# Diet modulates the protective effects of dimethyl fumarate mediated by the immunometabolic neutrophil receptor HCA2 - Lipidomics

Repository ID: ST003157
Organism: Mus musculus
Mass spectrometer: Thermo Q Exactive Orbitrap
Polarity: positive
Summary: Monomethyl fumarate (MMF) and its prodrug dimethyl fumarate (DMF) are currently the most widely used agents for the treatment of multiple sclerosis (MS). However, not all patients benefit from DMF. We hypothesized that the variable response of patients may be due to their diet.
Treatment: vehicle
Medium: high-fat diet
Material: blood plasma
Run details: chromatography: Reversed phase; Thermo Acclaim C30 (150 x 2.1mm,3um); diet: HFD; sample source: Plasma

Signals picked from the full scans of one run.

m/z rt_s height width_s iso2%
592.392 209 1.7e6 22 -
784.573 209 1.0e6 17 -
625.073 209 1.0e6 14 -
374.300 209 8.5e5 14 -
511.276 209 8.4e5 11 -
1044.609 209 6.8e5 11 -
1414.827 209 5.9e5 11 -
872.625 209 5.8e5 17 -
610.063 209 5.7e5 17 -
542.318 209 5.1e5 25 -
586.388 212 7.7e6 19 -
782.470 212 3.3e6 14 -
884.065 212 3.3e6 20 -
751.944 212 2.1e6 17 -
791.520 212 1.9e6 20 -
679.413 212 1.6e6 11 -
828.598 212 8.8e5 26 -
913.077 212 8.4e5 17 -
743.430 212 7.4e5 17 -
891.065 212 6.7e5 11 -
765.945 212 6.2e5 11 -
873.545 212 6.1e5 14 -
1370.801 212 6.1e5 22 -
1679.070 212 5.5e5 11 -
577.716 212 4.8e5 11 -
818.026 215 5.9e6 17 -
840.039 215 5.7e6 19 -
862.052 215 4.6e6 17 -
445.266 215 2.1e6 11 -
760.457 215 2.0e6 22 -
598.383 215 1.6e6 11 -
769.506 215 1.5e6 22 -
1326.778 215 1.1e6 17 -
747.493 215 1.1e6 17 -
729.931 215 1.0e6 14 -
595.388 215 7.7e5 11 -
738.946 215 7.5e5 11 -
829.015 215 6.8e5 14 -
788.504 215 5.8e5 17 -
869.052 215 5.8e5 19 -
934.589 215 5.3e5 11 -
851.029 215 4.3e5 11 -
1592.022 215 3.4e5 11 -
796.014 218 5.5e6 17 -
571.713 218 3.6e6 22 -
774.001 218 3.3e6 17 -
473.261 218 2.9e6 14 -
1238.725 218 1.6e6 19 -
1194.699 218 1.5e6 22 -
492.342 218 1.2e6 14 -
1282.751 218 1.2e6 22 -
548.309 218 1.2e6 8 -
557.038 218 1.1e6 19 -
797.517 218 1.1e6 14 -
765.488 218 6.0e5 11 -
847.039 218 5.4e5 11 -
1177.675 218 5.0e5 14 -
743.476 218 4.8e5 8 -
1414.916 218 3.6e5 14 -
824.524 218 2.8e5 16 -
751.988 221 2.4e6 17 -
1150.673 221 1.5e6 17 -
614.178 221 1.4e6 19 -
1125.519 221 1.3e6 11 -
729.975 221 9.6e5 17 -
1106.647 221 8.7e5 19 -
657.200 221 6.1e5 16 -
809.515 221 4.2e5 11 -
1111.503 221 4.0e5 17 -
753.491 221 3.9e5 11 -
1282.837 221 3.4e5 14 -
1458.945 221 3.3e5 11 -
738.489 223 7.6e6 14 -
716.476 223 4.3e6 14 -
530.356 223 3.8e6 11 -
676.231 223 2.7e6 16 -
471.282 223 1.1e6 11 -
1062.621 223 6.8e5 19 -
684.160 223 6.1e5 14 -
557.398 223 5.9e5 11 -
632.168 223 5.1e5 14 -
1018.596 223 3.1e5 14 -
554.174 226 6.9e6 8 -
371.099 226 6.3e6 8 -
536.369 226 3.7e6 16 -
355.068 226 3.0e6 8 -
583.321 226 2.5e6 11 -
694.463 226 2.3e6 14 -
601.332 226 2.1e6 11 -
623.314 226 1.7e6 11 -
672.450 226 1.3e6 19 -
558.351 226 7.5e5 14 -
900.238 226 6.4e5 19 -
885.897 226 5.8e5 19 -
299.257 226 5.4e5 11 -
929.254 226 4.5e5 19 -
885.229 226 4.3e5 13 -
698.212 226 3.3e5 11 -
574.385 229 7.3e5 13 -
870.887 229 6.6e5 19 -
856.212 229 6.6e5 16 -
827.195 229 5.7e5 13 -
841.202 229 5.6e5 11 -
914.913 229 5.3e5 16 -
650.940 229 5.1e5 11 -
841.871 229 3.7e5 11 -
1139.537 231 6.0e6 18 -
428.372 231 5.1e6 10 -
650.437 231 4.3e6 13 -
1041.682 231 1.3e6 23 -
672.419 231 8.4e5 10 -
812.186 231 5.6e5 11 -
600.401 234 3.4e6 10 -
896.574 234 1.5e6 10 -
891.353 234 1.4e6 25 -
1137.700 236 8.0e6 23 20
808.533 236 3.8e6 18 -
1019.701 236 1.7e6 26 -
256.299 236 5.2e5 45 -
1627.569 238 5.5e6 10 -
524.236 238 2.3e6 18 -
1044.701 238 1.4e6 12 -
1399.881 238 1.3e6 15 -
524.686 238 1.3e6 15 -
842.027 238 9.3e5 18 -
869.372 238 8.4e5 20 -
2117.441 241 9.7e6 10 -
1085.687 241 7.5e6 12 38
1596.083 241 7.1e6 10 -
1365.391 241 3.8e6 12 -
1058.721 241 3.2e6 10 -
1661.063 241 2.5e6 15 -
341.303 241 2.5e6 18 -
956.649 241 2.4e6 8 -
261.929 241 2.0e6 10 -
524.050 241 1.6e6 15 -
447.286 241 1.4e6 10 -
1067.206 241 1.3e6 15 -
1360.374 241 1.2e6 15 -
262.180 241 1.1e6 10 -
808.032 244 4.3e6 20 -
1104.210 244 3.6e6 15 -
1095.729 244 3.1e6 11 -
871.576 244 3.0e6 13 -
524.293 244 1.5e6 18 -
868.598 244 1.4e6 11 -
1099.194 244 1.2e6 15 -
872.078 244 1.1e6 15 -
938.117 244 9.6e5 20 -
916.103 244 8.5e5 15 -
503.251 244 7.4e5 25 -
267.425 244 5.2e5 12 -
482.323 246 8.5e6 11 -
1027.667 246 2.5e6 15 -
1005.684 246 2.3e6 13 -
622.407 246 2.2e6 11 -
849.565 246 2.1e6 13 -
828.603 246 1.8e6 8 -
282.278 246 1.1e6 11 -
828.050 246 1.1e6 8 -
572.367 249 7.1e6 10 -
614.339 249 5.2e6 26 -
848.575 249 1.8e6 7 -
504.304 249 1.1e6 7 -
913.336 249 1.1e6 9 -
513.295 249 9.0e5 9 -
465.234 249 8.0e5 9 -
526.288 249 7.6e5 9 -
518.321 252 1.5e6 10 -
522.356 252 8.1e5 23 -
598.384 252 6.5e5 8 -
542.321 252 5.1e5 8 -
459.247 252 4.8e5 8 -
758.568 252 4.3e5 13 -
750.314 252 4.1e5 8 -
650.439 252 3.3e5 8 -
560.368 253 5.4e6 18 -
576.402 253 1.5e6 9 -
338.342 253 5.5e5 48 -
386.325 253 5.4e5 8 -
652.498 253 4.6e5 8 -
629.439 253 4.1e5 7 -
1018.689 253 4.0e5 15 -
729.162 253 4.0e5 8 -
545.343 253 3.0e5 12 -
1040.702 253 2.6e5 8 -
408.308 255 1.2e6 8 -
406.292 255 3.1e5 8 -
355.069 255 2.7e5 8 -
445.119 255 1.9e5 7 -
628.195 257 4.3e6 10 44
366.219 257 5.4e5 7 -
1130.618 257 4.7e5 7 -
371.101 257 3.7e5 8 -
530.357 257 3.1e5 12 -
1152.600 257 2.4e5 5 -
585.271 258 2.4e6 10 8
508.377 258 1.7e6 10 -
613.443 258 1.1e6 15 -
573.451 258 9.9e5 15 -
607.253 258 8.5e5 7 -
299.139 258 5.4e5 9 -
629.234 258 4.8e5 9 -
898.592 258 4.7e5 5 -
974.663 258 4.5e5 17 -
651.217 258 3.2e5 9 -
406.329 258 2.9e5 49 -
732.482 258 2.6e5 15 -
635.426 258 2.4e5 12 -
883.531 258 1.9e5 7 -
375.227 260 4.8e5 7 -
440.293 260 3.8e5 11 -
608.491 260 3.2e5 9 -
664.455 260 2.9e5 12 -
995.672 260 2.5e5 13 -
501.296 262 1.0e6 9 -
473.301 262 5.6e5 10 -
707.508 262 5.0e5 11 -
576.342 262 3.7e5 16 -
973.660 262 2.4e5 16 -
532.374 264 1.7e6 12 -
489.313 264 1.2e6 8 -
511.296 264 1.0e6 8 -
520.376 264 4.5e5 10 -
521.421 264 3.0e5 12 -
491.371 264 2.8e5 12 -
952.146 264 2.2e5 16 -
469.314 264 2.1e5 13 -
710.199 266 2.3e6 10 42
793.629 266 2.1e6 8 -
771.647 266 8.9e5 12 -
362.303 266 7.6e5 10 -
424.283 266 7.6e5 10 -
431.385 266 7.3e5 10 -
466.330 266 6.6e5 10 -
266.173 266 5.8e5 10 -
536.408 266 5.5e5 10 -
469.389 266 4.1e5 12 -
250.178 266 2.6e5 10 -
334.310 266 2.4e5 18 -
564.403 266 2.2e5 18 -
715.156 267 2.2e5 10 -
584.430 270 5.3e5 10 -
529.372 270 2.1e5 13 -
792.204 270 1.9e5 14 40
678.472 272 1.5e6 13 14
700.455 272 2.6e5 24 -
393.298 273 2.0e5 14 -
503.330 274 7.2e5 15 -
562.425 274 5.8e5 15 -
456.406 274 4.6e5 11 -
672.462 274 2.4e5 11 -
568.194 274 2.1e5 6 -
328.322 276 3.5e5 7 -
525.312 280 4.9e5 13 -
727.503 281 1.2e6 10 -
577.484 281 9.2e5 10 -
705.521 281 7.2e5 10 -
637.442 281 6.4e5 12 -
694.443 281 4.6e5 8 -
547.294 281 4.1e5 15 -
576.399 281 3.4e5 5 -
584.405 281 3.1e5 10 -
562.328 281 2.6e5 15 -
561.373 281 2.4e5 12 -
741.554 281 2.4e5 12 -
377.243 281 2.1e5 6 -
719.572 281 2.0e5 15 -
629.440 281 1.9e5 20 -
546.354 283 7.8e6 15 5
487.280 283 1.7e6 15 -
617.476 283 1.7e6 15 -
615.460 283 1.5e6 12 -
720.459 283 8.9e5 8 -
495.343 283 8.7e5 10 -
639.458 283 8.5e5 15 -
455.335 283 7.4e5 8 -
517.387 283 6.4e5 10 -
544.340 283 6.0e5 15 -
698.477 283 5.5e5 10 -
539.369 283 4.2e5 8 -
950.639 283 4.1e5 8 -
532.374 283 4.0e5 12 -
517.324 283 3.5e5 15 -
812.544 283 3.2e5 15 -
339.154 283 3.1e5 10 -
566.322 283 3.0e5 13 -
916.384 283 2.2e5 8 -
493.327 283 2.1e5 12 -
495.405 283 2.1e5 12 -
518.322 285 1.5e6 13 -
587.428 285 6.5e5 9 -
790.560 285 5.3e5 13 -
542.322 285 5.2e5 13 -
459.248 285 4.0e5 15 -
619.431 285 3.9e5 13 -
543.403 285 3.5e5 13 -
569.419 285 2.8e5 13 -
457.961 285 2.7e5 21 -
782.570 285 2.6e5 18 -
613.445 285 2.6e5 10 -
633.471 285 2.5e5 10 -
589.445 285 2.3e5 10 -
786.601 285 2.3e5 13 -
599.466 285 2.1e5 9 -
780.552 285 2.0e5 13 -
600.400 288 5.7e6 12 6
332.292 288 1.6e6 9 -
597.449 288 7.5e5 11 -
541.327 288 6.1e5 12 -
626.416 288 6.0e5 7 -
541.387 288 4.4e5 13 -
519.403 288 4.0e5 10 -
838.562 288 3.3e5 13 -
453.319 288 3.2e5 13 -
906.575 288 2.5e5 24 -
814.561 288 2.0e5 12 -
1071.680 288 1.9e5 10 -
578.418 290 5.0e6 12 6
515.311 290 4.0e6 9 -
310.310 290 1.7e6 9 -
619.614 290 1.1e6 9 -
641.463 290 1.0e6 12 -
590.358 290 9.7e5 9 -
642.372 290 6.4e5 9 -
702.214 290 6.2e5 8 47
619.481 290 5.9e5 12 -
534.392 290 5.4e5 9 -
788.546 290 4.6e5 21 -
683.507 290 3.0e5 12 -
860.542 290 2.1e5 15 -
413.266 292 4.1e5 11 -
810.528 292 3.8e5 15 -
725.520 292 3.5e5 15 -
836.540 292 3.1e5 26 -
1023.655 292 2.8e5 29 -
853.741 292 2.6e5 20 -
1012.397 292 2.4e5 25 -
840.343 292 2.3e5 16 -
849.548 292 2.2e5 63 -
884.369 292 2.0e5 27 -
645.497 296 2.6e5 12 -
637.467 296 2.1e5 14 -
393.298 297 2.2e6 8 -
412.321 297 2.4e5 6 -
371.316 297 2.3e5 6 -
336.326 299 1.1e6 8 -
401.342 299 5.7e5 10 -
358.308 299 4.3e5 8 -
319.299 299 4.1e5 8 -
818.320 299 1.9e5 20 -
604.434 300 1.8e6 10 7
473.318 300 1.7e6 9 -
1006.663 300 6.6e5 9 -
1011.615 300 4.7e5 9 -
1034.660 300 2.5e5 23 -
827.124 300 2.2e5 20 -
809.715 300 2.2e5 49 -
844.936 300 2.1e5 26 -
827.327 300 2.0e5 44 -
835.930 300 1.9e5 18 -
867.162 300 1.9e5 31 -
999.578 303 2.0e6 7 25
511.283 303 1.4e6 11 -
369.351 303 1.0e6 7 -
552.310 303 9.9e5 7 -
579.271 303 8.5e5 11 -
647.259 303 7.3e5 11 -
1067.565 303 6.8e5 7 -
495.300 303 5.3e5 9 -
1487.871 303 4.9e5 7 -
784.216 303 4.1e5 7 52
1135.553 303 3.4e5 7 -
878.268 303 3.3e5 9 -
715.246 303 2.6e5 9 -
511.377 303 2.5e5 12 -
809.514 303 2.5e5 56 -
368.425 303 2.4e5 7 -
818.520 303 2.4e5 29 -
844.734 303 2.3e5 27 -
994.626 303 2.3e5 9 74
856.288 303 2.2e5 9 -
884.570 303 2.1e5 31 -
862.548 303 2.0e5 29 -
783.098 303 2.0e5 39 -
801.110 303 2.0e5 47 -
443.103 303 2.0e5 24 -
845.136 303 1.9e5 47 -
858.355 303 1.9e5 29 -
866.221 304 3.5e5 8 -
800.909 304 2.6e5 44 -
792.105 304 2.4e5 25 -
791.903 304 2.3e5 27 -
774.494 304 2.2e5 16 -
952.603 304 2.1e5 39 -
783.300 304 2.1e5 42 -
800.708 304 2.0e5 25 -
930.590 304 2.0e5 41 -
893.573 304 2.0e5 43 -
969.376 313 6.5e5 42 -
